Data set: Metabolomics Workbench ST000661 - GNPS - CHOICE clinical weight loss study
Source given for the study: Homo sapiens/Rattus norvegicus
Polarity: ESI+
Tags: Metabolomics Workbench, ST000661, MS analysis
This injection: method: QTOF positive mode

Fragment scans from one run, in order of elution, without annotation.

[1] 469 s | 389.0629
114.957 <14>
116.969 <395>
134.980 <42>
152.990 <26>
195.036 <1000>
329.007 <24>
371.054 <156>

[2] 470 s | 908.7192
184.073 <108>
850.665 <1000>
908.715 <144>

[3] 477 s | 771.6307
184.072 <121>
185.073 <16>
236.240 <35>
262.249 <19>
264.266 <12>
612.611 <191>
612.650 <29>
630.556 <29>
630.610 <479>
630.656 <14>
753.640 <111>
771.630 <1000>

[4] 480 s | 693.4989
295.197 <142>
321.213 <484>
339.216 <50>
377.234 <63>
377.262 <40>
633.473 <706>
691.392 <36>
693.495 <1000>

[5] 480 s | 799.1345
184.073 <32>
217.017 <502>
321.224 <28>
377.234 <40>
411.045 <1000>
587.035 <24>
587.048 <88>
605.077 <291>
781.076 <43>
799.128 <73>
799.144 <66>

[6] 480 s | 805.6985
124.998 <6>
184.074 <166>
185.076 <67>
186.078 <63>
622.487 <56>
622.597 <8>
745.501 <14>
745.547 <8>
746.479 <33>
746.596 <12>
787.687 <21>
805.697 <1000>

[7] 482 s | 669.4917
163.114 <96>
403.197 <133>
427.386 <12>
427.402 <50>
669.500 <1000>

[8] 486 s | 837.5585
217.018 <235>
643.526 <922>
654.615 <517>
778.607 <1000>
837.556 <295>

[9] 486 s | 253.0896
59.064 <392>
88.939 <37>
114.956 <37>
116.969 <782>
118.983 <12>
134.978 <65>
152.991 <44>
195.036 <1000>
253.090 <101>

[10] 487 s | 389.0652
114.954 <12>
116.968 <350>
134.979 <41>
152.989 <26>
195.036 <1000>
329.006 <17>
371.053 <169>
389.064 <48>

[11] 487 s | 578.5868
165.110 <43>
195.033 <26>
266.288 <286>
284.298 <73>
312.323 <75>
560.573 <251>
578.587 <1000>

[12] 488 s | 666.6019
184.083 <101>
340.296 <20>
631.561 <499>
648.619 <270>
649.559 <54>
649.569 <162>
666.611 <1000>

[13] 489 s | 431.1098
116.968 <264>
134.979 <35>
195.037 <821>
237.082 <1000>
431.115 <73>

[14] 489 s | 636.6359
250.251 <229>
262.260 <58>
264.267 <284>
264.286 <78>
282.281 <60>
618.617 <1000>
618.649 <59>
636.627 <421>

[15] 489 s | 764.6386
184.072 <34>
184.086 <12>
262.259 <23>
264.264 <19>
282.132 <14>
282.279 <64>
306.267 <25>
340.284 <40>
385.270 <55>
385.286 <28>
467.372 <161>
491.372 <312>
491.414 <19>
493.382 <57>
508.433 <19>
575.504 <145>
575.529 <21>
577.520 <62>
579.535 <608>
583.428 <28>
623.522 <50>
704.570 <15>
747.604 <23>
764.637 <1000>

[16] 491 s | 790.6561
119.083 <7>
135.116 <7>
137.101 <7>
184.074 <111>
185.071 <9>
185.077 <10>
185.089 <9>
186.078 <9>
491.367 <263>
493.385 <268>
517.393 <120>
519.404 <14>
575.503 <45>
601.522 <165>
605.537 <81>
605.572 <26>
773.626 <56>
790.650 <1000>

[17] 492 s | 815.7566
86.098 <22>
125.000 <55>
184.074 <1000>
184.855 <11>
738.617 <11>
797.687 <145>
813.111 <110>

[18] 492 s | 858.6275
149.100 <12>
184.073 <160>
195.036 <68>
385.273 <330>
474.372 <354>
632.634 <37>
717.624 <190>
837.702 <42>
858.637 <1000>

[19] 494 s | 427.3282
118.921 <31>
136.932 <34>
162.947 <192>
184.075 <13>
185.121 <113>
217.015 <104>
217.032 <14>
222.017 <14>
232.988 <142>
264.267 <104>
315.264 <34>
324.914 <35>
418.317 <105>
418.335 <98>
427.331 <1000>

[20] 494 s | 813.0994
184.075 <440>
265.264 <79>
601.001 <39>
618.006 <240>
619.006 <1000>
650.637 <82>
794.689 <45>

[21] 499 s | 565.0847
116.969 <33>
195.036 <255>
268.950 <29>
295.005 <13>
310.997 <57>
329.007 <132>
353.042 <20>
371.054 <1000>
565.082 <78>

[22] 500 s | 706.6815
59.064 <167>
59.091 <13>
184.072 <36>
195.043 <37>
266.277 <14>
334.284 <24>
512.435 <27>
512.453 <94>
512.474 <20>
629.542 <138>
646.531 <45>
648.622 <34>
689.571 <35>
706.680 <1000>

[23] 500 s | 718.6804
59.064 <131>
59.078 <31>
184.074 <110>
185.087 <20>
333.204 <9>
577.521 <60>
611.248 <25>
642.615 <63>
716.346 <53>
718.679 <1000>

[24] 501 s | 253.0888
59.065 <421>
88.940 <19>
114.953 <45>
116.969 <745>
134.979 <61>
152.989 <20>
195.036 <1000>
253.089 <93>

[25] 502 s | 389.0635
116.969 <334>
134.979 <47>
152.989 <27>
195.036 <1000>
329.010 <15>
371.054 <156>
389.063 <49>

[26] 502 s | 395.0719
98.942 <40>
116.969 <181>
134.979 <31>
140.985 <169>
195.037 <93>
201.044 <1000>
232.983 <102>
395.071 <609>

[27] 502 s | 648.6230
252.277 <48>
264.269 <346>
278.289 <52>
282.276 <61>
284.297 <31>
302.308 <24>
612.596 <60>
612.617 <31>
630.617 <1000>
634.585 <16>
636.470 <31>
648.628 <660>

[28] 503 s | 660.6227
262.255 <194>
264.270 <179>
278.284 <450>
296.293 <69>
642.618 <1000>
642.661 <152>
642.698 <101>
658.520 <154>

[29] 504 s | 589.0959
140.990 <20>
201.044 <522>
225.257 <56>
227.105 <28>
395.071 <1000>
469.068 <24>

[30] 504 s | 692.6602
59.064 <98>
263.228 <45>
263.234 <75>
280.264 <164>
280.289 <15>
314.277 <16>
369.348 <18>
454.423 <20>
595.248 <157>
657.562 <118>
674.635 <119>
692.650 <1000>

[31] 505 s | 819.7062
184.072 <151>
185.076 <32>
186.077 <20>
195.034 <24>
520.421 <6>
522.419 <6>
602.514 <6>
602.544 <7>
634.579 <10>
759.529 <9>
761.604 <8>
801.542 <6>
809.597 <6>
819.714 <1000>

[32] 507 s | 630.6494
252.268 <88>
264.269 <1000>
282.278 <173>
366.373 <10>
600.604 <54>
612.605 <234>
628.626 <29>

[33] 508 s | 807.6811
59.064 <64>
59.074 <10>
125.000 <12>
184.073 <144>
185.078 <21>
195.137 <8>
431.337 <20>
507.402 <70>
507.432 <13>
508.406 <93>
533.410 <18>
533.425 <36>
534.425 <156>
577.514 <11>
578.512 <75>
624.558 <8>
645.589 <13>
670.600 <42>
722.537 <9>
747.532 <14>
747.579 <72>
748.480 <14>
748.503 <19>
790.664 <107>
805.006 <18>
805.154 <28>
807.679 <1000>

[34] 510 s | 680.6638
59.064 <139>
59.080 <26>
369.351 <6>
383.310 <54>
407.310 <40>
435.349 <51>
486.997 <7>
547.473 <67>
604.602 <48>
607.392 <8>
607.432 <16>
662.562 <34>
662.619 <34>
663.452 <134>
671.619 <89>
680.665 <1000>

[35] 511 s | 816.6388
86.097 <27>
116.965 <36>
124.999 <26>
184.074 <922>
185.079 <120>
195.037 <1000>
604.592 <113>
622.060 <25>
631.562 <34>
654.666 <69>
756.568 <65>
758.575 <74>
798.679 <38>
799.646 <48>
814.091 <39>
814.131 <87>
814.196 <39>

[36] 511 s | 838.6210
133.980 <11>
184.072 <20>
217.015 <77>
644.595 <812>
655.612 <89>
697.639 <19>
761.502 <49>
773.532 <16>
773.554 <12>
778.605 <28>
779.610 <150>
779.666 <12>
780.539 <38>
791.548 <44>
835.946 <8>
838.632 <1000>

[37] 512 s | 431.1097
116.968 <203>
134.979 <51>
152.992 <14>
195.036 <659>
237.083 <1000>
431.111 <72>

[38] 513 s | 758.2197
147.067 <18>
207.033 <15>
221.084 <38>
267.001 <10>
281.052 <172>
295.101 <10>
299.061 <7>
326.966 <15>
341.018 <81>
355.070 <58>
359.026 <7>
415.038 <62>
429.090 <99>
503.106 <130>
741.188 <7>
755.845 <5>
758.220 <1000>

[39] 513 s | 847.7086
59.063 <19>
59.068 <63>
59.076 <9>
184.075 <96>
195.039 <25>
475.324 <26>
653.640 <62>
745.616 <33>
787.664 <127>
847.707 <1000>

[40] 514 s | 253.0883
59.064 <409>
88.938 <20>
114.954 <34>
116.969 <756>
134.979 <53>
152.988 <23>
159.016 <10>
195.036 <1000>
253.088 <83>

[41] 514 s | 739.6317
59.061 <116>
59.071 <52>
369.358 <45>
370.353 <235>
654.628 <31>
739.640 <1000>

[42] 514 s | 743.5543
164.008 <13>
169.049 <19>
231.104 <22>
507.377 <11>
537.384 <117>
551.400 <46>
559.402 <35>
573.428 <117>
577.414 <106>
599.441 <132>
613.441 <48>
743.554 <1000>

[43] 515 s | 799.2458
217.017 <594>
393.033 <40>
411.046 <1000>
484.956 <12>
587.053 <147>
605.074 <339>
781.079 <73>
799.238 <53>

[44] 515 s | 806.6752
184.073 <900>
493.432 <36>
507.403 <188>
533.417 <245>
577.510 <66>
577.530 <51>
612.629 <92>
623.495 <49>
706.477 <30>
743.460 <79>
746.534 <95>
746.597 <115>
747.486 <104>
747.512 <31>
772.540 <28>
789.654 <79>
806.679 <1000>

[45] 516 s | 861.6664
59.063 <6>
137.134 <6>
184.073 <28>
195.042 <19>
197.083 <56>
227.180 <10>
231.214 <10>
311.279 <6>
385.284 <10>
386.280 <13>
391.335 <10>
441.298 <10>
476.395 <18>
477.386 <25>
665.609 <13>
667.669 <17>
737.545 <18>
801.550 <9>
801.587 <18>
843.663 <39>
858.986 <9>
861.663 <1000>

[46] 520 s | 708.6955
59.064 <180>
59.075 <57>
607.398 <91>
672.616 <127>
691.487 <97>
708.693 <1000>

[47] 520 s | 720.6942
59.065 <124>
184.072 <36>
369.351 <67>
579.535 <393>
644.633 <44>
718.400 <95>
720.696 <1000>

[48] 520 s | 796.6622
184.073 <106>
185.072 <14>
185.120 <15>
491.371 <14>
497.383 <154>
512.413 <7>
522.413 <17>
523.399 <270>
525.418 <17>
530.418 <18>
530.443 <26>
540.451 <13>
540.471 <8>
558.451 <60>
577.519 <90>
577.544 <28>
579.531 <13>
659.616 <28>
711.547 <12>
735.605 <15>
736.581 <23>
737.500 <9>
745.548 <12>
747.496 <16>
747.615 <27>
763.536 <30>
794.096 <9>
796.658 <1000>

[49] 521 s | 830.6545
116.969 <57>
134.982 <10>
184.073 <225>
195.036 <1000>
618.619 <41>
636.636 <17>
647.497 <12>
723.336 <11>
743.502 <14>
770.603 <25>
771.500 <18>
828.060 <11>

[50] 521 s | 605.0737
217.017 <1000>
308.931 <21>
393.029 <32>
411.047 <969>
429.051 <10>
587.053 <128>
605.067 <156>

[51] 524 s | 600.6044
59.069 <16>
116.968 <44>
195.040 <141>
250.252 <64>
264.267 <387>
600.612 <1000>
